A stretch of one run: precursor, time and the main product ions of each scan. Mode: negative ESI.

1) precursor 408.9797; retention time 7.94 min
1) [329.0172] 999
2) [96.9703] 560
3) [78.9615] 205
4) [185.0528] 164
5) [295.0378] 123
6) [148.9694] 82
7) [311.0014] 82
8) [311.0212] 82
9) [73.0278] 41
10) [158.9248] 41
11) [176.9285] 41
12) [176.9397] 41
13) [197.0502] 41

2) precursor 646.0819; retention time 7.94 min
1) [604.0675] 999
2) [323.0246] 336
3) [78.9615] 247
4) [111.0207] 197
5) [328.0443] 197
6) [384.9850] 197
7) [646.0811] 197
8) [134.0464] 148
9) [192.9923] 148
10) [312.9546] 148
11) [389.9914] 148
12) [402.9985] 148
13) [442.0112] 148
14) [634.0690] 148
15) [96.9675] 99
16) [158.9177] 99
17) [174.9845] 99
18) [272.9444] 99

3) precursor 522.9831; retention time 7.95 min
1) [402.9928] 999
2) [424.9706] 720
3) [323.0245] 433
4) [312.9521] 230
5) [158.9248] 167
6) [78.9602] 146
7) [305.0188] 144
8) [111.0207] 102
9) [406.9544] 86
10) [128.0342] 59
11) [176.9416] 57
12) [290.9754] 53
13) [278.8891] 50
14) [384.9877] 50
15) [96.9675] 39
16) [426.0169] 39
17) [504.9267] 39
18) [272.9537] 31

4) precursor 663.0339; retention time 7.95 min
1) [402.9900] 999
2) [541.0625] 227
3) [540.0530] 72
4) [371.0228] 58
5) [645.1205] 58
6) [111.0177] 43
7) [158.9266] 43
8) [323.0270] 43
9) [352.9652] 43
10) [390.0108] 43
11) [393.9974] 43
12) [644.9457] 43
13) [663.0380] 43

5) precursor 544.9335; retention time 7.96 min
1) [323.0270] 999
2) [300.8636] 517
3) [424.9793] 480
4) [410.9809] 259
5) [78.9615] 158
6) [211.0073] 142
7) [383.1125] 116
8) [426.0227] 116
9) [448.0135] 116
10) [96.9675] 92
11) [312.9421] 92
12) [312.9645] 92
13) [446.9494] 92
14) [526.9188] 92
15) [544.9294] 92
16) [113.0225] 70
17) [179.0543] 70
18) [221.0646] 70

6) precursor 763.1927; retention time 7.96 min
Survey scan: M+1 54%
1) [763.1847] 999
2) [402.9956] 76
3) [161.0504] 68
4) [96.9675] 54
5) [341.1157] 54
6) [425.1270] 54
7) [503.1506] 41
8) [545.1656] 41
9) [587.1684] 41
10) [78.9577] 27
11) [176.9341] 27
12) [179.0562] 27
13) [281.0827] 27
14) [383.1015] 27
15) [383.1235] 27
16) [403.9864] 27
17) [443.1314] 27
18) [646.8705] 27

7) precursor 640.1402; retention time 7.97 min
1) [640.1374] 999
2) [553.1111] 38
3) [323.0296] 17
4) [402.9816] 13
5) [535.0589] 13
6) [542.0273] 13
7) [638.1091] 13
8) [211.0053] 9
9) [261.1246] 9
10) [403.0127] 9
11) [493.0748] 9
12) [535.0264] 9

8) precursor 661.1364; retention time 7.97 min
1) [661.1291] 999
2) [640.1303] 209
3) [388.0265] 67
4) [540.0565] 67
5) [643.1201] 54
6) [380.0138] 40
7) [402.9929] 40
8) [532.0858] 40
9) [617.1016] 40
10) [322.0581] 27
11) [322.0757] 27
12) [346.0592] 27
13) [354.0405] 27
14) [426.0112] 27
15) [532.1118] 27
16) [599.1116] 27
17) [641.1475] 27
18) [643.1450] 27

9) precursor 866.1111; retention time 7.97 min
1) [822.1235] 999
2) [866.1120] 965
3) [823.1390] 165
4) [403.0014] 70
5) [426.0141] 70
6) [661.1218] 70
7) [661.1508] 52
8) [766.1107] 52
9) [408.0125] 35
10) [475.0705] 35
11) [542.8716] 35
12) [766.1301] 35
13) [823.1713] 35
14) [848.1106] 35

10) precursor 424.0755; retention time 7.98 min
1) [96.9717] 999
2) [78.9615] 758
3) [312.9347] 281
4) [138.9813] 136
5) [228.0276] 136
6) [176.9416] 109
7) [290.9706] 109
8) [192.9864] 82
9) [197.0561] 82
10) [198.9186] 82
11) [210.9951] 82
12) [212.0619] 82
13) [253.0457] 82
14) [294.9341] 82
15) [323.0397] 82
16) [381.9693] 82
17) [128.0358] 55
18) [143.0459] 55

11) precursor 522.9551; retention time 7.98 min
1) [402.9986] 999
2) [424.9707] 718
3) [323.0271] 459
4) [312.9521] 198
5) [158.9266] 185
6) [111.0192] 166
7) [406.9630] 105
8) [78.9577] 81
9) [278.8868] 75
10) [305.0139] 69
11) [290.9563] 51
12) [337.0045] 51
13) [381.9638] 51
14) [384.9796] 51
15) [96.9648] 38
16) [128.0358] 38
17) [176.9341] 38
18) [272.9468] 38

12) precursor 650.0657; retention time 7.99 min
1) [650.0624] 999
2) [323.0246] 316
3) [384.9851] 165
4) [326.0242] 88
5) [402.9986] 86
6) [78.9627] 57
7) [111.0178] 46
8) [96.9689] 34
9) [308.0103] 34
10) [324.0381] 34
11) [417.0049] 34
12) [134.0432] 23
13) [158.9249] 23
14) [211.0013] 23
15) [272.9584] 23
16) [305.0066] 23
17) [319.0292] 23
18) [327.0271] 23

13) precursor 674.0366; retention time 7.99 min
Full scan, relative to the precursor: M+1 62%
1) [652.0630] 999
2) [656.0159] 871
3) [429.9880] 512
4) [408.0097] 467
5) [304.9796] 275
6) [426.0287] 207
7) [447.9928] 207
8) [509.9565] 207
9) [516.9740] 207
10) [572.0710] 207
11) [272.9514] 138
12) [312.9422] 138
13) [322.9868] 138
14) [326.9662] 138
15) [328.0571] 138
16) [344.9753] 138
17) [346.0514] 138
18) [406.9205] 138

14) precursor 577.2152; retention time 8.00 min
1) [402.9901] 999
2) [384.9824] 382
3) [323.0272] 336
4) [176.9398] 193
5) [533.0295] 188
6) [158.9213] 158
7) [111.0207] 152
8) [96.9717] 139
9) [305.0287] 96
10) [78.9577] 82
11) [254.9896] 66
12) [352.9706] 63
13) [208.9854] 58
14) [403.9950] 58
15) [272.9561] 47
16) [244.9222] 35
17) [385.9866] 35
18) [400.9786] 35

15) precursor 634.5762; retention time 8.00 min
1) [111.0222] 999
2) [78.9590] 523
3) [134.0480] 487
4) [634.5717] 428
5) [305.0213] 341
6) [611.0464] 330
7) [323.0272] 234
8) [192.9884] 209
9) [384.9824] 192
10) [328.0469] 180
11) [272.9584] 169
12) [135.0504] 134
13) [286.9984] 134
14) [612.0541] 134
15) [96.9703] 107
16) [158.9213] 107
17) [174.9771] 107
18) [287.0055] 107

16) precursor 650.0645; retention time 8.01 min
1) [323.0322] 999
2) [402.9873] 257
3) [326.0293] 252
4) [384.9796] 177
5) [96.9675] 106
6) [111.0267] 106
7) [305.0140] 106
8) [308.0177] 106
9) [403.0071] 106
10) [522.0374] 106
11) [570.1335] 106
12) [643.0560] 106
13) [78.9540] 71
14) [78.9602] 71
15) [134.0432] 71
16) [158.9302] 71
17) [192.9943] 71
18) [210.0430] 71

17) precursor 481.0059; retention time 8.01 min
1) [158.9232] 999
2) [444.9499] 549
3) [383.0002] 536
4) [401.0183] 159
5) [78.9615] 150
6) [176.9324] 115
7) [128.0328] 92
8) [238.8884] 92
9) [256.9591] 92
10) [332.9261] 92
11) [171.0773] 69
12) [176.9436] 69
13) [306.0777] 69
14) [462.9719] 69
15) [86.0264] 46
16) [125.0344] 46
17) [134.0270] 46
18) [153.0636] 46

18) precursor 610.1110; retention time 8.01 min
1) [402.9961] 999
2) [323.0274] 460
3) [579.0292] 416
4) [254.9897] 226
5) [384.9826] 80
6) [306.0777] 71
7) [610.1025] 71
8) [305.0117] 48
9) [111.0179] 44
10) [403.9868] 41
11) [158.9285] 41
12) [78.9603] 39
13) [271.0537] 32

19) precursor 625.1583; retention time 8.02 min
1) [306.0728] 999
2) [527.9747] 411
3) [611.1476] 281
4) [304.0579] 210
5) [304.0726] 210
6) [429.9854] 210
7) [625.1530] 210
8) [197.0524] 140
9) [254.0706] 140
10) [272.0795] 140
11) [286.1019] 140
12) [288.0732] 140
13) [338.0451] 140
14) [433.0853] 140
15) [482.1041] 140
16) [497.0990] 140
17) [611.1060] 140
18) [611.1685] 140

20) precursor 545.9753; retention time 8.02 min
1) [448.0080] 999
2) [96.9690] 799
3) [78.9566] 599
4) [426.0232] 599
5) [199.1110] 400
6) [126.0515] 200
7) [145.0968] 200
8) [158.9161] 200
9) [229.1112] 200
10) [278.8777] 200
11) [346.0359] 200
12) [350.1019] 200
13) [387.1029] 200
14) [387.1251] 200
15) [402.9848] 200
16) [429.9941] 200
17) [448.0318] 200
18) [503.0125] 200

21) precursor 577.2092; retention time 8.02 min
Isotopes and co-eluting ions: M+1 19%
1) [176.9362] 999
2) [402.9933] 543
3) [352.9603] 409
4) [323.0274] 257
5) [254.9897] 222
6) [384.9909] 162
7) [96.9676] 157
8) [158.9267] 139
9) [78.9541] 90
10) [533.0299] 90
11) [111.0193] 67
12) [305.0093] 67
13) [208.9856] 45
14) [252.9811] 45
15) [272.9656] 45
16) [353.9721] 45
17) [401.0071] 45

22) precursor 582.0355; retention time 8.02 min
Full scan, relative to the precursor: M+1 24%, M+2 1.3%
1) [402.9933] 999
2) [579.0224] 449
3) [323.0274] 439
4) [254.9897] 232
5) [406.0030] 137
6) [582.0287] 87
7) [384.9854] 83
8) [403.9953] 83
9) [158.9250] 73
10) [404.9985] 66
11) [111.0208] 57
12) [305.0142] 50
13) [324.0232] 47
14) [272.9563] 30

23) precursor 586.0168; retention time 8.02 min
1) [403.0017] 999
2) [579.0258] 594
3) [579.0494] 522
4) [409.9821] 480
5) [586.0119] 439
6) [410.9785] 320
7) [323.0274] 256
8) [324.0308] 256
9) [404.9957] 256
10) [405.9973] 256
11) [403.9868] 192
12) [474.9760] 192
13) [582.0220] 192
14) [96.9704] 128
15) [158.9232] 128
16) [254.9830] 128
17) [254.9965] 128
18) [256.9951] 128

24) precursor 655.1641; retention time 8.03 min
1) [655.1710] 999
2) [306.0728] 685
3) [404.0037] 411
4) [579.0055] 411
5) [579.0393] 411
6) [582.0287] 411
7) [316.1172] 274
8) [323.0249] 274
9) [348.0804] 274
10) [350.0835] 274
11) [350.1098] 274
12) [402.9904] 274
13) [410.9814] 274
14) [526.1423] 274
15) [637.1800] 274
16) [158.9179] 137
17) [197.0524] 137
18) [210.0900] 137

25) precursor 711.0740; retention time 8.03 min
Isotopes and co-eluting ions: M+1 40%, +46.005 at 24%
1) [711.0699] 999
2) [579.0123] 360
3) [403.0074] 198
4) [323.0274] 106
5) [387.0338] 106
6) [535.0236] 106
7) [350.1045] 70
8) [384.9688] 70
9) [455.0575] 70
10) [78.9591] 35
11) [96.9718] 35
12) [272.9911] 35
13) [305.0093] 35
14) [306.0703] 35
15) [324.0358] 35
16) [386.9896] 35
17) [405.9973] 35
18) [437.0566] 35

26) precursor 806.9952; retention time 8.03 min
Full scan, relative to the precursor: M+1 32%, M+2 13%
1) [402.9989] 999
2) [403.9924] 56
3) [482.9622] 56
4) [711.0587] 56
5) [806.9974] 56
6) [158.9232] 37
7) [535.0366] 37
8) [579.0529] 37

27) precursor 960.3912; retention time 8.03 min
1) [402.9961] 999
2) [826.2630] 236
3) [158.9232] 118
4) [313.1264] 118
5) [403.0243] 118
6) [482.9684] 118
7) [580.0135] 118
8) [942.3627] 118
9) [957.3204] 118

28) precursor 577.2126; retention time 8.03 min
1) [176.9343] 999
2) [254.9898] 446
3) [352.9630] 390
4) [158.9268] 306
5) [402.9876] 214
6) [96.9690] 144
7) [323.0274] 144
8) [78.9591] 99
9) [407.9987] 87
10) [384.9854] 71
11) [272.9540] 44
12) [400.9733] 44
13) [506.0014] 44
14) [111.0208] 35
15) [208.9876] 35
16) [252.9721] 35
17) [305.0093] 35
18) [533.0234] 35

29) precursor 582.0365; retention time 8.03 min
1) [582.0322] 999
2) [406.0002] 929
3) [404.9957] 683
4) [403.9981] 630
5) [326.0321] 402
6) [402.9933] 348
7) [324.0283] 340
8) [325.0307] 317
9) [323.0249] 281
10) [254.9943] 221
11) [256.9974] 212
12) [158.9250] 180
13) [255.9982] 145
14) [257.9963] 125
15) [387.9909] 119
16) [111.0194] 112
17) [78.9578] 97
18) [385.9924] 83

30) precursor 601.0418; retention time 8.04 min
1) [424.9769] 999
2) [312.9425] 71
3) [402.9961] 67
4) [406.9691] 44
5) [425.9855] 41

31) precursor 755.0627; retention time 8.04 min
1) [579.0258] 999
2) [755.0710] 669
3) [403.0018] 309
4) [323.0249] 182
5) [254.9853] 136
6) [431.0204] 132
7) [424.9740] 106
8) [499.0559] 69
9) [273.0027] 46
10) [384.9771] 36
11) [580.0406] 36

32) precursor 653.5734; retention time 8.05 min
1) [574.1458] 999
2) [111.0176] 958
3) [572.1375] 784
4) [653.5773] 735
5) [396.1084] 508
6) [573.1564] 405
7) [586.0482] 367
8) [384.9763] 347
9) [134.0463] 330
10) [597.5642] 307
11) [78.9576] 283
12) [328.0439] 233
13) [287.0075] 198
14) [650.0903] 182
15) [398.1161] 167
16) [634.0648] 165
17) [305.0185] 159
18) [397.1130] 151

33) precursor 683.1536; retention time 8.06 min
1) [683.1599] 999
2) [110.0235] 619
3) [378.1011] 386
4) [376.0819] 295
5) [128.0325] 144
6) [344.1115] 121
7) [306.0722] 106
8) [410.0781] 101
9) [665.1556] 79
10) [554.1122] 68
11) [326.0948] 63
12) [338.0470] 52
13) [172.0598] 51
14) [111.0102] 46
15) [86.0275] 37
16) [435.1162] 37
17) [196.0630] 30
18) [605.2900] 30

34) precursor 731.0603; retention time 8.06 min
1) [402.9812] 999
2) [327.0471] 592
3) [328.0490] 560
4) [731.0582] 320
5) [683.1783] 244
6) [633.0851] 146
7) [306.0673] 97
8) [344.1115] 97
9) [376.0847] 97
10) [378.0847] 97
11) [554.1155] 97
12) [634.0542] 97
13) [713.2622] 97
14) [176.9358] 49
15) [304.0597] 49
16) [323.0268] 49
17) [326.0999] 49
18) [354.1644] 49

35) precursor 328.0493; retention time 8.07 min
1) [111.0073] 999
2) [266.0472] 472
3) [128.0373] 433
4) [110.0235] 416
5) [172.0414] 346
6) [43.0000] 277
7) [78.9564] 277
8) [155.0025] 277
9) [222.0621] 277
10) [111.0310] 275
11) [96.9674] 207
12) [129.0377] 207
13) [155.0200] 207
14) [240.0557] 207
15) [43.0037] 138
16) [67.0207] 138
17) [154.0244] 138
18) [173.0640] 138

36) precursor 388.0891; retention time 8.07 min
1) [96.9674] 999
2) [78.9577] 368
3) [199.0036] 199
4) [290.9704] 198
5) [170.0439] 79
6) [174.9806] 48
7) [98.0594] 36
8) [126.0544] 36
9) [170.0549] 36
10) [176.9321] 36
11) [192.0738] 36
12) [192.9901] 36
13) [200.1112] 36
14) [272.9604] 36

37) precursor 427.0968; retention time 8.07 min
1) [96.9702] 999
2) [78.9602] 891
3) [158.9229] 651
4) [329.0551] 547
5) [135.0454] 252
6) [128.0389] 245
7) [272.0883] 244
8) [306.0526] 239
9) [143.0424] 196
10) [177.0237] 157
11) [306.0698] 157
12) [306.0771] 157
13) [409.0117] 157
14) [126.0528] 118
15) [169.0650] 118
16) [181.0509] 118
17) [185.0583] 118
18) [254.0769] 118

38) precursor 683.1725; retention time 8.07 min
1) [378.0929] 999
2) [306.0747] 469
3) [376.0792] 387
4) [344.1116] 284
5) [304.0647] 172
6) [410.0582] 172
7) [326.1025] 129
8) [433.0933] 129
9) [554.1189] 129
10) [272.0836] 86
11) [338.0470] 86
12) [360.0806] 86
13) [401.1273] 86
14) [435.1133] 86
15) [665.1484] 86
16) [96.9660] 43
17) [143.0407] 43
18) [160.0035] 43

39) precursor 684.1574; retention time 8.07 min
1) [684.1667] 999
2) [376.0765] 165
3) [379.0963] 165
4) [434.0910] 165
5) [128.0421] 110
6) [307.0662] 110
7) [344.1090] 110
8) [345.1132] 110
9) [377.0800] 110
10) [378.0875] 110
11) [379.1100] 110
12) [402.9897] 110
13) [410.0695] 110
14) [555.1183] 110
15) [587.0317] 110
16) [666.1708] 110
17) [96.9647] 55
18) [304.0500] 55

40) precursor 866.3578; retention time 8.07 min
1) [866.3510] 999
2) [857.3295] 371
3) [857.8562] 135
4) [684.1813] 101
5) [684.1556] 68
6) [685.1777] 68
7) [784.3093] 68
8) [848.3348] 68
9) [306.0624] 34
10) [434.1173] 34
11) [554.1288] 34
12) [683.1490] 34
13) [848.7973] 34
14) [848.8342] 34

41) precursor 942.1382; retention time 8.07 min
1) [924.1307] 999
2) [844.1328] 816
3) [408.0064] 434
4) [939.1717] 434
5) [407.9865] 289
6) [924.0709] 289
7) [925.0964] 289
8) [939.1373] 289

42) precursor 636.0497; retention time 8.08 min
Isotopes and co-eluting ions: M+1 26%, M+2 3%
1) [636.0407] 999
2) [323.0268] 511
3) [312.0129] 143
4) [158.9282] 98
5) [384.9792] 83
6) [293.9982] 50
7) [403.0010] 45
8) [408.0035] 42
9) [402.9784] 37
10) [176.9321] 24
11) [330.0167] 24
12) [78.9589] 18
13) [96.9702] 18
14) [272.9581] 18
15) [324.0302] 18
16) [391.9609] 18
17) [426.0195] 18
18) [505.9656] 18

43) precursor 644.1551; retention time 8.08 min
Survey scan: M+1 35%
1) [306.0771] 999
2) [644.1568] 815
3) [338.0470] 502
4) [272.0952] 469
5) [524.1160] 407
6) [323.0243] 183
7) [636.0549] 154
8) [304.0598] 154
9) [305.0897] 107
10) [339.0967] 107
11) [636.0691] 106
12) [312.0079] 86
13) [337.0660] 64
14) [339.0812] 64
15) [384.9847] 64
16) [408.0064] 64
17) [482.1001] 64
18) [554.1156] 64

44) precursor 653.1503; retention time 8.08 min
1) [573.1564] 999
2) [396.1085] 380
3) [572.1510] 319
4) [397.1187] 310
5) [653.1428] 298
6) [348.0850] 177
7) [296.0884] 96
8) [574.1627] 85
9) [175.0289] 84
10) [306.0796] 47
11) [176.0268] 42
12) [193.0331] 42
13) [433.1020] 42
14) [78.9589] 33
15) [134.0430] 33
16) [192.9882] 33
17) [295.0641] 33
18) [314.0938] 33

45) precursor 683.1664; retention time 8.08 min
1) [683.1674] 999
2) [378.0957] 215
3) [573.1531] 191
4) [306.0698] 190
5) [376.0765] 187
6) [344.1090] 115
7) [572.1443] 115
8) [653.1536] 115
9) [397.1299] 92
10) [435.1250] 92
11) [573.1699] 91
12) [314.0863] 69
13) [348.0902] 69
14) [433.1020] 69
15) [605.2831] 69
16) [665.1412] 69
17) [665.1666] 69
18) [134.0495] 46

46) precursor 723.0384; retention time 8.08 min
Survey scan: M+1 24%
1) [723.0299] 999
2) [625.0535] 480
3) [691.0014] 97
4) [384.9819] 89
5) [399.0054] 56
6) [111.0206] 45
7) [305.0185] 45
8) [593.0217] 45
9) [398.9857] 34
10) [417.0016] 34
11) [611.0423] 34
12) [626.0445] 34
13) [629.0435] 34
14) [643.0731] 34
15) [78.9589] 22
16) [211.0010] 22
17) [272.9535] 22
18) [287.0052] 22

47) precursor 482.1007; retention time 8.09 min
1) [158.9266] 999
2) [384.9768] 423
3) [402.9901] 197
4) [306.0750] 156
5) [176.9360] 123
6) [272.9584] 115
7) [238.8948] 88
8) [78.9590] 72
9) [272.0862] 69
10) [128.0343] 64
11) [464.9570] 45
12) [254.0794] 43
13) [304.0576] 34
14) [288.0681] 34
15) [143.0442] 34

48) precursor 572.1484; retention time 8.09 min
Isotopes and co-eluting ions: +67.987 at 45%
1) [396.1089] 999
2) [158.9213] 609
3) [175.0217] 511
4) [295.0620] 371
5) [384.9906] 256
6) [306.0750] 193
7) [193.0411] 155
8) [304.0650] 155
9) [402.9958] 155
10) [176.9304] 116
11) [272.9654] 116
12) [85.0322] 77
13) [111.0207] 77
14) [113.0270] 77
15) [128.0358] 77
16) [131.0311] 77
17) [143.0459] 77
18) [157.0140] 77

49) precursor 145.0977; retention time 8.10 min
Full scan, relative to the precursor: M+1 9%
1) [78.9590] 999

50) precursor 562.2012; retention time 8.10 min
1) [562.1996] 999
2) [544.1918] 466
3) [158.9231] 378
4) [447.1783] 360
5) [176.9341] 283
6) [446.1894] 180
7) [254.9851] 164
8) [500.1578] 164
9) [384.9823] 131
10) [385.1312] 131
11) [429.1579] 131
12) [518.1631] 131
13) [78.9602] 98
14) [128.0295] 98
15) [185.0566] 98
16) [199.0692] 98
17) [257.0355] 98
18) [381.9748] 98

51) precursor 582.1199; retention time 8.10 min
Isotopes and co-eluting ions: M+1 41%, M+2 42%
1) [306.0799] 999
2) [277.0501] 469
3) [272.0909] 403
4) [406.0055] 252
5) [582.1266] 252
6) [290.9635] 202
7) [404.0034] 202
8) [143.0492] 151
9) [160.0037] 151
10) [259.0511] 151
11) [304.0674] 151
12) [323.0398] 151
13) [562.1896] 151
14) [128.0374] 101
15) [225.0456] 101
16) [243.0631] 101
17) [254.9895] 101
18) [257.0422] 101

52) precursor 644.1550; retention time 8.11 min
1) [306.0750] 999
2) [606.0757] 876
3) [338.0500] 581
4) [272.0885] 309
5) [524.1198] 235
6) [384.9796] 225
7) [304.0552] 201
8) [282.0377] 120
9) [254.0704] 81
10) [305.0925] 81
11) [339.0790] 81
12) [361.9980] 81
13) [402.9930] 81
14) [482.1068] 81
15) [143.0475] 60
16) [185.0585] 60
17) [323.0246] 60
18) [128.0374] 40

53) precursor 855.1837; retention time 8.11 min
1) [855.1841] 999
2) [775.2346] 267
3) [306.0750] 135
4) [606.0723] 124
5) [606.0999] 99
6) [338.0500] 60
7) [599.1838] 60
8) [644.1539] 60
9) [272.0816] 40
10) [304.0576] 40
11) [305.0949] 40
12) [378.1042] 40
13) [524.1069] 40
14) [599.2045] 40
15) [776.2090] 40
16) [776.2482] 40
17) [143.0408] 20
18) [197.0482] 20

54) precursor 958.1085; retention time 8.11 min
1) [958.1023] 999
2) [855.1924] 77
3) [860.1057] 77
4) [629.0724] 62
5) [860.1469] 62
6) [629.0406] 46
7) [940.1117] 46
8) [775.2189] 31
9) [860.1304] 31
10) [955.0862] 31
11) [384.9713] 15
12) [402.9901] 15
13) [524.1037] 15
14) [572.1012] 15
15) [606.0515] 15
16) [606.0964] 15
17) [629.0160] 15
18) [644.1682] 15

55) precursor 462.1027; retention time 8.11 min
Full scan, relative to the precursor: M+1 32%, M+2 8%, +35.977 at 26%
1) [78.9590] 999
2) [444.9528] 316
3) [96.9690] 211
4) [143.0477] 211
5) [158.9196] 211
6) [158.9320] 211
7) [444.0937] 211
8) [111.0208] 105
9) [129.0412] 105
10) [148.9901] 105
11) [210.0859] 105
12) [216.0957] 105
13) [251.9451] 105
14) [254.0706] 105
15) [272.0794] 105
16) [306.0777] 105
17) [332.9235] 105
18) [364.8349] 105

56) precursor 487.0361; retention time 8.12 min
1) [181.9693] 999
2) [78.9553] 412
3) [96.9717] 220
4) [158.9232] 220
5) [160.9294] 147
6) [290.9805] 147
7) [316.0248] 147
8) [388.9879] 147
9) [400.0031] 147
10) [146.0428] 73
11) [147.9765] 73
12) [153.9759] 73
13) [176.9287] 73
14) [177.0745] 73
15) [179.9468] 73
16) [189.9883] 73
17) [213.9364] 73
18) [228.0235] 73

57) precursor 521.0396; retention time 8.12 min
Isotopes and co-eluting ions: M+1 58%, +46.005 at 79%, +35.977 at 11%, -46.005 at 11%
1) [521.0429] 999
2) [96.9690] 610
3) [345.0225] 458
4) [422.9371] 458
5) [78.9615] 305
6) [158.9214] 305
7) [166.9725] 305
8) [176.9324] 305
9) [176.9436] 305
10) [290.9661] 305
11) [311.0239] 305
12) [342.9975] 305
13) [402.9791] 305
14) [423.0613] 305
15) [423.0931] 305
16) [111.0238] 153
17) [143.0392] 153
18) [175.0162] 153

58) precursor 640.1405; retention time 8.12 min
1) [402.9876] 999
2) [176.9343] 799
3) [254.9942] 399
4) [323.0198] 399
5) [555.0597] 399
6) [158.9214] 200
7) [270.9889] 200
8) [272.0934] 200
9) [301.0809] 200
10) [306.0728] 200
11) [323.0374] 200
12) [352.9655] 200
13) [400.9705] 200
14) [403.0073] 200
15) [434.1064] 200
16) [436.1200] 200
17) [479.0268] 200
18) [533.0071] 200

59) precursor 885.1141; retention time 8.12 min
1) [885.1140] 999
2) [867.1096] 28
3) [426.0231] 21
4) [640.1379] 21
5) [798.0609] 21
6) [408.0071] 14
7) [476.0851] 14
8) [882.3320] 14
9) [402.9847] 7
10) [403.0017] 7
11) [425.9854] 7
12) [452.5490] 7
13) [476.0974] 7
14) [489.9382] 7
15) [505.9760] 7
16) [538.0244] 7
17) [556.0665] 7
18) [618.0378] 7

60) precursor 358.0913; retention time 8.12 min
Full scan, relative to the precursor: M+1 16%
1) [78.9578] 999
2) [96.9717] 599
3) [145.0681] 599
4) [146.0428] 599
5) [128.0343] 400
6) [259.9137] 400
7) [98.9759] 200
8) [102.0539] 200
9) [111.0075] 200
10) [112.0418] 200
11) [127.0536] 200
12) [154.0892] 200
13) [168.0692] 200
14) [278.8495] 200

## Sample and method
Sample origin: Homo sapiens
Acquired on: ABI Sciex 6600 TripleTOF
Study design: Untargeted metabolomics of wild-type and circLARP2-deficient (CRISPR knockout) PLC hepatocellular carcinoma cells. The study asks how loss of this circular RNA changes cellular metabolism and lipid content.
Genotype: circLARP2 knockout
Strain: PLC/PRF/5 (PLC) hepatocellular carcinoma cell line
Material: Cultured cells
Run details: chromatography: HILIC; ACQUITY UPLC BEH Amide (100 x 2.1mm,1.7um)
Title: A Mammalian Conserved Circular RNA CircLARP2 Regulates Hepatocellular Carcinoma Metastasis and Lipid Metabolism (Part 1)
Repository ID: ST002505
